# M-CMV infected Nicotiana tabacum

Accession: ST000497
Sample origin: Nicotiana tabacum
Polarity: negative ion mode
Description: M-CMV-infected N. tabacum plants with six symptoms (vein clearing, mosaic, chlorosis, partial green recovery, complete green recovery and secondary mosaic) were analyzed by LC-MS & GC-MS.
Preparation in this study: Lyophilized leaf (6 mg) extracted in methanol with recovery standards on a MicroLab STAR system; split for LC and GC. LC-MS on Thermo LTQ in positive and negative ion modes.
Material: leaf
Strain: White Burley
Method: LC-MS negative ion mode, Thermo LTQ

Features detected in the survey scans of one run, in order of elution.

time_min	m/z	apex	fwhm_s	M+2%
1.59	295.1	1.6e3	4	-
1.60	250.9	6.5e3	3	-
1.60	207.0	6.0e3	2	-
1.60	454.1	1.5e3	3	-
1.60	299.1	9.1e2	2	-
1.60	827.3	8.7e2	3	-
1.60	331.2	8.2e2	3	-
1.60	335.2	7.6e2	2	-
1.60	416.9	7.4e2	4	-
1.60	269.0	6.2e3	1	-
1.60	170.1	6.0e3	2	-
1.60	355.1	3.5e3	2	-
1.60	233.1	2.4e3	2	-
1.60	206.2	1.6e3	4	-
1.60	196.0	1.2e3	4	-
1.60	314.2	8.2e2	7	-
1.61	250.3	2.4e3	11	-
1.61	437.2	1.3e3	3	-
1.61	363.2	9.9e2	2	-
1.61	313.1	7.4e2	3	-
1.62	175.1	2.1e3	3	-
1.62	377.1	1.7e3	2	-
1.62	420.3	1.4e3	5	-
1.63	414.8	5.4e3	2	-
1.63	232.1	4.3e3	2	-
1.63	176.1	3.1e3	2	-
1.63	373.0	3.1e3	2	-
1.63	421.3	2.9e3	2	-
1.63	380.2	2.1e3	2	-
1.63	217.1	1.5e3	3	-
1.63	208.0	1.2e3	3	-
1.64	282.1	4.4e3	2	-
1.64	305.2	8.1e2	6	-
1.64	222.1	2.9e3	5	-
1.64	666.3	2.6e3	3	-
1.64	229.0	2.1e3	3	-
1.65	379.1	9.0e2	5	-
1.66	110.2	1.1e3	3	-
1.66	278.4	8.9e2	6	-
1.67	357.2	4.8e3	2	-
1.67	367.2	2.4e3	2	-
1.67	325.1	1.6e3	3	-
1.67	418.9	8.1e2	4	-
1.67	376.6	7.0e2	4	-
1.68	266.1	1.5e3	2	-
1.68	424.0	7.2e2	2	-
1.68	316.8	7.1e2	2	-
1.69	154.0	4.0e3	2	-
1.69	352.2	2.9e3	6	-
1.69	236.1	1.2e3	3	-
1.69	301.0	5.4e3	2	-
1.69	430.2	3.2e3	2	-
1.69	369.1	2.3e3	2	-
1.69	267.2	1.5e3	2	-
1.70	194.2	1.5e3	17	-
1.70	264.9	9.8e2	3	-
1.70	304.1	8.7e2	3	-
1.70	216.3	7.4e2	4	-
1.71	529.3	1.9e3	3	-
1.71	384.1	1.3e3	3	-
1.71	244.2	1.1e3	3	-
1.71	361.2	1.0e3	4	-
1.71	291.1	9.4e2	2	-
1.72	367.2	2.2e3	2	-
1.72	278.7	1.4e3	4	-
1.72	433.2	1.3e3	3	-
1.73	328.1	2.6e3	2	-
1.73	307.1	1.7e3	2	-
1.73	351.1	1.3e3	5	-
1.73	666.3	3.2e3	3	16
1.73	311.2	1.1e3	2	-
1.74	249.0	1.5e3	2	-
1.74	142.3	1.0e3	2	-
1.74	299.1	7.5e2	2	-
1.75	217.1	2.2e3	2	-
1.75	293.2	1.5e3	2	-
1.75	429.2	1.3e3	3	-
1.75	358.2	1.2e3	2	-
1.75	246.1	1.1e3	2	-
1.76	230.9	6.2e3	2	-
1.76	372.1	4.6e3	2	-
1.76	230.1	2.1e3	2	-
1.76	314.7	1.4e3	3	-
1.76	403.2	1.0e3	2	-
1.76	317.7	9.9e2	5	-
1.77	337.1	7.1e2	3	-
1.78	306.8	4.8e3	1	-
1.78	447.3	1.5e3	2	-
1.78	160.2	1.3e3	2	-
1.79	398.1	1.2e3	2	-
1.79	346.0	1.1e3	4	-
1.79	431.4	1.0e3	3	-
1.79	515.1	8.4e2	2	-
1.80	316.8	1.4e3	4	-
1.80	346.2	1.3e3	4	-
1.80	289.1	1.0e3	2	-
1.80	335.2	9.6e2	6	-
1.80	247.1	8.0e2	4	-
1.80	430.8	7.3e2	3	-
1.81	375.0	2.2e3	2	-
1.81	279.1	1.5e3	6	-
1.81	306.2	1.3e3	3	-
1.81	350.8	1.3e3	2	-
1.81	377.2	1.2e3	2	-
1.81	285.1	1.1e3	6	-
1.81	361.2	9.6e2	2	-
1.81	379.2	7.1e2	7	-
1.82	291.2	9.0e2	3	-
1.82	304.2	7.4e2	3	-
1.82	327.1	7.2e2	4	-
1.83	504.1	3.1e3	4	-
1.83	287.1	2.1e3	3	-
1.83	288.1	7.1e2	3	-
1.84	347.1	9.1e2	2	-
1.84	261.1	8.9e2	15	-
1.84	314.9	7.7e2	4	-
1.85	429.2	1.7e3	2	24
1.86	243.1	2.5e3	2	-
1.86	317.7	9.2e2	3	-
1.87	381.2	3.3e3	2	-
1.87	236.2	2.1e3	5	-
1.87	421.0	1.4e3	4	-
1.87	451.8	7.7e2	2	-
1.88	284.5	2.8e3	2	-
1.88	433.2	2.8e3	2	-
1.88	376.8	9.5e2	4	-
1.88	303.0	9.0e2	4	-
1.89	345.1	5.9e3	2	-
1.89	155.1	5.8e3	2	-
1.89	504.2	4.8e3	2	11
1.89	311.1	2.6e3	2	-
1.89	329.1	9.8e2	2	-
1.89	377.2	8.4e2	3	-
1.89	220.2	8.4e2	8	-
1.89	344.5	7.7e2	4	-
1.90	259.1	7.7e2	8	-
1.91	346.1	2.7e3	3	-
1.91	403.3	2.2e3	2	-
1.91	279.0	2.2e3	3	-
1.91	386.2	8.4e2	3	-
1.91	315.1	3.2e3	2	-
1.91	254.4	3.1e3	21	-
1.91	279.2	3.0e3	3	-
1.91	230.0	2.6e3	2	-
1.91	452.2	2.3e3	2	-
1.91	384.2	2.0e3	2	-
1.91	240.1	1.9e3	2	-
1.91	229.1	1.9e3	4	-
1.91	385.2	1.8e3	2	-
1.91	342.1	1.8e3	2	-
1.91	215.1	1.7e3	2	-
1.91	383.2	1.7e3	2	-
1.91	244.1	1.7e3	2	-
1.91	232.0	1.7e3	4	-
1.91	142.1	1.7e3	4	-
1.91	217.0	1.6e3	3	-
1.91	218.1	1.5e3	2	-
1.91	451.3	1.4e3	2	-
1.91	555.4	1.3e3	2	-
1.91	382.2	1.2e3	2	-
1.91	399.2	1.2e3	4	-
1.91	242.2	1.2e3	6	-
1.91	393.1	1.2e3	3	-
1.91	343.1	1.2e3	3	-
1.91	317.2	1.2e3	9	-
1.91	351.2	1.1e3	2	-
1.91	216.1	1.0e3	2	-
1.91	359.2	1.0e3	3	-
1.91	554.4	1.0e3	2	-
1.91	290.0	9.8e2	3	-
1.91	553.2	8.7e2	3	-
1.91	539.5	8.5e2	3	-
1.91	333.1	8.5e2	4	-
1.91	349.2	8.5e2	3	-
1.91	274.2	8.2e2	3	-
1.91	538.6	8.1e2	3	-
1.92	231.1	1.7e3	3	-
1.92	228.1	1.7e3	2	-
1.92	289.1	1.5e3	3	-
1.92	233.0	1.1e3	10	-
1.92	234.0	9.6e2	2	-
1.92	332.7	8.5e2	2	-
1.92	352.3	8.1e2	3	-
1.92	341.1	7.0e2	3	-
1.93	307.2	2.4e3	2	-
1.94	270.1	2.4e3	2	-
1.94	358.2	1.8e3	3	-
1.94	373.0	1.5e3	2	-
1.94	235.0	1.2e3	3	-
1.94	261.2	8.4e2	6	-
1.95	258.2	1.4e3	4	-
1.95	296.0	1.1e3	2	-
1.95	247.1	8.7e2	4	-
1.95	551.2	3.3e3	2	-
1.95	222.1	2.6e3	5	-
1.95	260.0	1.1e3	2	-
1.95	397.3	7.4e2	3	-
1.96	176.2	3.0e3	2	-
1.96	403.2	2.6e3	3	-
1.96	208.1	1.9e3	2	-
1.96	210.1	1.1e3	6	-
1.96	226.1	1.0e3	10	-
1.96	449.0	9.5e2	4	-
1.96	917.8	7.6e2	2	-
1.97	414.7	8.0e2	2	-
1.98	515.3	4.2e3	1	10
1.98	445.2	1.4e3	2	-
1.99	265.2	2.7e3	4	-
1.99	257.1	1.8e3	3	-
1.99	331.1	1.5e3	2	-
1.99	266.2	1.4e3	2	-
1.99	335.2	1.3e3	2	-
1.99	419.2	1.3e3	2	-
1.99	456.2	7.7e2	4	-
1.99	327.1	3.8e3	2	-
1.99	287.0	1.2e3	2	-
1.99	264.5	1.0e3	2	-
2.00	329.2	1.8e3	2	-
2.01	111.2	4.7e3	12	-
2.01	504.2	3.8e3	1	-
2.01	431.3	2.4e3	2	-
2.01	506.2	9.5e2	7	-
2.01	399.2	7.9e2	4	-
2.02	515.3	2.2e3	2	-
2.02	481.3	1.4e3	2	-
2.02	377.1	8.0e2	4	-
2.03	401.2	3.0e3	2	-
2.03	241.2	2.6e3	7	-
2.03	314.6	7.3e2	7	-
2.03	380.2	7.0e2	2	-
2.04	436.3	4.0e3	2	11
2.04	160.2	2.3e3	8	-
2.04	295.2	2.0e3	4	-
2.04	536.2	1.7e3	5	-
2.04	154.1	1.5e3	3	-
2.04	551.3	1.5e3	2	-
2.04	345.3	1.5e3	4	-
2.04	275.1	1.4e3	3	-
2.04	309.2	1.3e3	2	-
2.04	359.2	1.2e3	2	-
2.04	592.3	1.0e3	2	-
2.04	511.2	8.2e2	4	-
2.04	375.2	7.8e2	5	-
2.04	597.7	7.2e2	3	-
2.04	286.3	7.1e2	5	-
2.04	403.2	2.0e3	2	-
2.04	282.5	1.6e3	5	-
2.04	445.2	1.1e3	3	-
2.04	346.2	7.4e2	6	-
2.05	372.3	1.0e3	1	-
2.05	325.1	8.8e2	8	-
2.06	288.2	8.9e2	3	-
2.06	363.2	7.3e2	3	-
2.07	504.2	5.1e3	2	-
2.07	489.0	3.6e3	2	-
2.07	407.2	2.8e3	2	28
2.07	258.3	1.2e3	3	-
2.07	194.0	8.0e2	13	-
2.08	499.2	2.7e3	2	-
2.08	382.3	2.2e3	2	-
2.08	297.2	1.7e3	4	-
2.08	769.2	1.7e3	3	-
2.08	388.7	7.6e2	4	-
2.08	449.3	3.0e3	2	15
2.08	403.2	2.1e3	2	-
2.08	224.0	1.4e3	3	-
2.08	156.1	1.3e3	3	-
2.08	317.4	1.2e3	6	-
2.09	353.1	6.1e3	2	-
2.09	411.1	1.8e3	2	-
2.11	132.1	5.3e3	4	-
2.11	338.2	7.6e2	3	-
2.12	289.2	3.6e3	2	-
2.12	299.1	1.0e3	3	-
2.12	316.2	7.8e2	4	-
2.12	543.5	7.6e2	3	-
2.13	182.0	5.0e3	2	-
2.13	592.3	4.0e3	2	-
2.13	295.7	2.3e3	2	-
2.13	337.2	1.9e3	2	-
2.13	315.2	1.7e3	4	-
2.13	688.3	1.5e3	2	-
2.13	648.1	1.3e3	4	-
2.13	359.1	9.7e2	3	-
2.13	422.1	8.0e2	13	-
2.13	267.9	7.9e2	3	-
2.14	263.1	1.5e3	5	-
2.14	192.2	1.4e3	6	-
2.15	258.9	1.4e3	5	-
2.15	272.2	1.1e3	2	-
2.15	313.2	9.7e2	3	-
2.15	216.6	8.8e2	5	-
2.16	349.2	2.7e3	2	-
2.16	201.2	2.3e3	4	-
2.16	491.5	1.9e3	2	-
2.16	532.4	1.7e3	2	-
2.16	248.1	1.5e3	3	-
2.16	230.1	1.3e3	3	-
2.17	455.2	5.1e3	2	-
2.17	624.1	5.1e3	5	-
2.17	253.3	3.8e3	3	-
2.17	529.2	2.6e3	1	20
2.17	663.6	2.3e3	3	-
2.17	244.2	1.6e3	3	-
2.17	499.3	1.5e3	2	-
2.17	457.3	1.2e3	3	-
2.17	516.4	1.1e3	5	-
2.17	352.0	1.0e3	4	-
2.17	277.1	1.0e3	2	-
2.17	240.1	8.2e2	3	-
2.17	950.3	7.6e2	2	-
2.17	452.0	7.3e2	3	-
2.17	668.3	7.0e2	6	-
2.17	647.6	4.4e3	2	-
2.17	414.6	3.0e3	2	-
2.17	292.1	2.7e3	3	-
2.17	307.8	2.6e3	2	-
2.17	835.0	1.8e3	1	-
2.17	331.2	1.7e3	2	-
2.17	267.1	1.7e3	3	-
2.17	246.1	1.4e3	2	-
2.17	622.6	1.4e3	4	-
2.17	517.8	1.4e3	3	-
2.17	858.8	1.3e3	3	-
2.17	646.6	1.1e3	2	-
2.17	479.3	1.0e3	2	-
2.17	388.2	9.4e2	2	-
2.17	361.3	8.8e2	9	-
2.17	322.1	7.8e2	5	-
2.17	446.0	7.6e2	6	-
2.17	856.1	7.5e2	4	-
2.17	238.2	7.1e2	5	-
2.17	369.7	7.0e2	7	-
2.18	415.3	5.3e3	3	-
2.18	206.3	4.8e3	3	-
2.18	266.0	1.4e3	7	-
2.18	262.1	1.2e3	3	-
2.18	271.1	1.1e3	6	-
2.18	453.5	8.9e2	4	-
2.18	291.3	8.7e2	5	-
2.18	509.2	8.1e2	3	-
2.19	111.0	2.2e3	11	-
2.19	454.2	1.5e3	2	-
2.19	321.1	1.2e3	4	-
2.19	412.2	1.2e3	3	-
2.19	279.5	1.1e3	4	-
2.19	302.1	9.9e2	4	-
2.19	643.3	9.4e2	5	-
2.19	218.1	9.0e2	4	-
2.19	258.3	8.2e2	3	-
2.20	265.2	1.6e3	5	-
2.20	335.1	1.1e3	2	-
2.20	450.6	8.2e2	4	-
2.21	245.1	6.2e3	2	-
2.21	386.2	2.0e3	2	-
2.21	290.0	1.6e3	3	-
2.21	329.2	8.0e2	7	-
2.21	314.1	7.7e2	5	-
2.22	423.2	2.8e3	2	-
2.22	317.9	1.0e3	4	-
2.22	344.4	8.3e2	4	-
2.23	547.1	8.6e2	2	-
2.23	688.1	8.2e2	2	-
2.24	247.0	1.3e3	2	-
2.24	411.2	7.4e2	3	-
2.25	357.2	2.1e3	2	-
2.25	258.8	9.3e2	4	-
2.26	245.1	2.3e3	2	-
2.26	403.0	1.2e3	5	-
2.26	798.3	9.1e2	2	-
2.27	307.0	5.5e3	3	-
2.27	417.2	2.5e3	3	-
2.27	389.1	1.7e3	2	-
2.27	461.0	1.4e3	3	-
2.27	487.5	1.4e3	4	-
2.27	372.9	7.4e2	3	-
2.28	351.2	6.2e3	2	-
2.28	307.2	5.9e3	2	-
2.28	682.1	1.1e3	2	-
2.28	433.4	8.2e2	4	-
2.29	88.1	4.9e3	65	-
2.29	390.1	3.4e3	2	15
2.29	251.0	2.2e3	2	-
2.29	350.3	1.9e3	4	-
2.29	430.0	1.5e3	2	-
2.29	404.1	1.4e3	1	-
2.29	468.0	1.2e3	3	-
2.29	270.2	1.1e3	2	-
2.29	363.2	1.1e3	2	-
2.29	406.2	9.6e2	3	-
2.29	431.1	9.0e2	3	-
2.29	414.2	8.8e2	3	-
2.30	407.3	2.2e3	2	-
2.30	259.1	1.3e3	2	-
2.30	429.2	1.0e3	3	-
2.30	218.1	2.2e3	2	-
2.30	592.1	2.0e3	2	-
2.30	415.2	1.5e3	3	-
2.30	317.4	1.1e3	10	-
2.30	428.6	8.5e2	4	-
